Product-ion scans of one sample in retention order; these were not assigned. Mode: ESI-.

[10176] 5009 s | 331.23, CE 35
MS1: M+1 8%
313.304	100

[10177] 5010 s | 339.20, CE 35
183.026	18
295.259	7
321.243	100
323.295	24

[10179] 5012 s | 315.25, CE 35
141.113	6
170.990	5
269.147	5
271.230	7
279.229	8
295.252	5
297.246	100
298.368	12
300.861	3

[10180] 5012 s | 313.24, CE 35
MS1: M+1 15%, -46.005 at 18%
183.220	13
185.082	9
197.221	7
199.052	12
217.111	4
241.042	4
251.222	28
253.257	14
267.148	13
269.246	45
270.156	4
277.188	9
283.326	4
285.277	5
295.302	100
297.309	10

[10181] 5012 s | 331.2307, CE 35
313.350	100

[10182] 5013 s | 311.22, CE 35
169.917	7
183.044	100
184.072	17
197.194	7
198.067	3
223.183	3
225.155	5
227.022	6
237.191	4
239.237	3
247.220	7
249.212	10
253.138	3
267.219	27
275.195	4
283.078	8
293.255	81

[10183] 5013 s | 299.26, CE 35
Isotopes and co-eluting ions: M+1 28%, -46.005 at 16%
171.018	5
185.039	6
235.040	4
237.213	13
239.283	10
253.316	21
255.273	29
256.017	5
261.924	15
263.088	24
263.979	17
271.296	5
279.326	9
281.316	100
282.188	7
283.069	18

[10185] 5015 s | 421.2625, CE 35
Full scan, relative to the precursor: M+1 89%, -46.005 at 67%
139.925	5
195.976	6
313.154	6
321.397	7
325.215	24
339.422	14
341.719	14
347.246	6
357.350	48
361.403	7
374.788	17
375.408	14
376.050	5
376.967	13
384.878	8
402.276	9
403.411	100
411.187	5

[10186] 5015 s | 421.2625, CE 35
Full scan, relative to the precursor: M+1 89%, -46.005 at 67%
140.071	13
153.070	7
195.817	83
270.732	5
319.209	6
326.268	9
333.314	11
349.778	12
358.340	22
361.187	100
361.992	12
376.222	14
377.873	9
379.282	15
384.298	7
386.051	30
404.012	33
407.069	5

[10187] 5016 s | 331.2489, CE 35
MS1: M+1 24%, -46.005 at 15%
295.107	3
313.318	100
315.257	6

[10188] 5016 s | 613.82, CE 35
281.255	14
341.275	19
409.204	18
436.040	18
453.461	34
454.129	29
476.469	25
499.202	21
538.000	16
545.379	100
549.213	18
551.641	52
567.323	76
568.042	13
570.407	35
576.194	16
577.657	34
595.021	55

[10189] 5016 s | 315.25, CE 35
171.096	3
197.220	5
231.107	5
253.297	15
257.158	3
269.169	11
271.122	19
279.752	3
293.350	3
295.306	9
297.288	100
299.179	3
300.786	3

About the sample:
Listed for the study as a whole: food metagenome, blank sample
MS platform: LTQ-FT (Thermo Fisher Scientific)
Sample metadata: food: Yogurt; organism: food metagenome
Study: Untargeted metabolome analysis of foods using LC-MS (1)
